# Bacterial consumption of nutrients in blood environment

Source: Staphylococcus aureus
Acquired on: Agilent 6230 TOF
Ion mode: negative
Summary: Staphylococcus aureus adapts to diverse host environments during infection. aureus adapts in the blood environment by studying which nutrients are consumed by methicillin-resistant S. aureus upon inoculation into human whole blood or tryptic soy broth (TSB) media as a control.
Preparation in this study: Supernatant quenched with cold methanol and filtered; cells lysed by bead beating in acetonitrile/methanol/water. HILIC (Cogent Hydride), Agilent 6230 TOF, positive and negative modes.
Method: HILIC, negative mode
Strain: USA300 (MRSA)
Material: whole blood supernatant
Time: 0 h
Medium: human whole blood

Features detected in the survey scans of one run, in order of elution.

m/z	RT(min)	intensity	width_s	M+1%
474.870	22.81	6.8e3	70	-
116.952	22.81	6.5e3	10	-
498.842	22.81	6.3e3	6	-
90.130	22.83	1.6e4	11	-
354.927	22.83	8.7e3	11	-
196.950	22.85	1.2e4	32	-
566.849	22.85	7.6e3	10	-
351.928	22.85	6.6e3	14	-
231.955	22.85	6.3e3	37	-
155.005	22.88	3.4e4	50	-
175.964	22.88	8.1e3	6	-
466.867	22.88	7.0e3	7	-
464.845	22.88	7.0e3	19	-
205.960	22.90	7.8e3	34	-
454.856	22.91	7.4e3	66	-
276.921	22.91	7.1e3	18	-
294.947	22.93	7.5e3	34	-
128.973	22.95	1.5e4	43	-
534.837	22.95	6.2e3	14	-
482.858	22.96	6.4e3	29	-
289.939	22.98	8.4e3	13	-
175.968	22.98	7.4e3	12	-
456.868	22.98	6.3e3	33	-
436.875	23.01	7.8e3	21	-
446.879	23.03	6.4e3	27	-
472.883	23.06	1.0e4	18	-
335.927	23.08	6.2e3	31	-
466.875	23.10	7.6e3	14	-
490.870	23.10	7.1e3	25	-
221.955	23.11	6.7e3	27	-
524.831	23.11	6.3e3	20	-
294.946	23.13	6.6e3	8	-
362.881	23.15	1.5e4	14	-
128.975	23.15	1.5e4	13	-
212.957	23.15	1.3e4	60	-
294.894	23.16	7.5e3	14	-
284.944	23.16	6.8e3	16	-
446.879	23.18	7.1e3	19	-
116.955	23.18	6.5e3	15	-
236.948	23.21	7.7e3	16	-
358.986	23.21	6.4e3	27	-
362.886	23.26	1.5e4	32	-
440.880	23.26	8.7e3	44	-
294.947	23.26	7.5e3	18	-
582.847	23.26	6.3e3	8	-
362.932	23.28	9.1e3	7	-
422.854	23.28	6.6e3	5	-
90.128	23.31	1.7e4	10	-
276.923	23.31	8.3e3	244	-
186.972	23.31	8.0e3	40	-
436.881	23.31	7.3e3	9	-
211.954	23.33	9.1e3	8	-
252.937	23.33	6.9e3	16	-
354.925	23.35	8.2e3	17	-
342.993	23.36	6.4e3	36	-
466.876	23.38	6.7e3	11	-
514.841	23.40	6.8e3	12	-
175.964	23.41	7.5e3	17	-
528.837	23.41	6.5e3	25	-
211.958	23.43	9.4e3	7	-
360.881	23.43	6.9e3	16	-
424.892	23.45	6.6e3	35	-
338.899	23.45	6.5e3	20	-
196.945	23.50	1.0e4	10	-
486.869	23.50	8.0e3	40	-
422.856	23.50	6.3e3	15	-
128.972	23.51	1.3e4	9	-
388.887	23.58	7.9e3	14	-
209.958	23.60	1.9e4	26	-
362.932	23.60	9.1e3	16	-
460.864	23.60	6.4e3	5	-
362.880	23.65	1.5e4	16	-
444.891	23.65	8.8e3	64	-
175.961	23.65	7.0e3	13	-
446.884	23.65	6.3e3	9	-
454.855	23.66	6.5e3	20	-
368.902	23.68	1.2e4	8	-
206.959	23.68	7.3e3	10	-
474.876	23.68	6.4e3	4	-
258.925	23.71	6.4e3	16	-
352.910	23.75	7.5e3	18	-
466.870	23.76	6.7e3	32	-
90.134	23.78	1.6e4	12	-
212.955	23.78	1.1e4	9	-
234.919	23.78	8.0e3	10	-
236.950	23.78	7.3e3	22	-
338.899	23.80	6.1e3	11	-
128.976	23.83	1.5e4	11	-
522.832	23.83	8.1e3	65	-
91.559	23.83	7.2e3	5	-
155.004	23.85	3.1e4	7	-
209.954	23.85	1.8e4	19	-
252.937	23.86	6.6e3	15	-
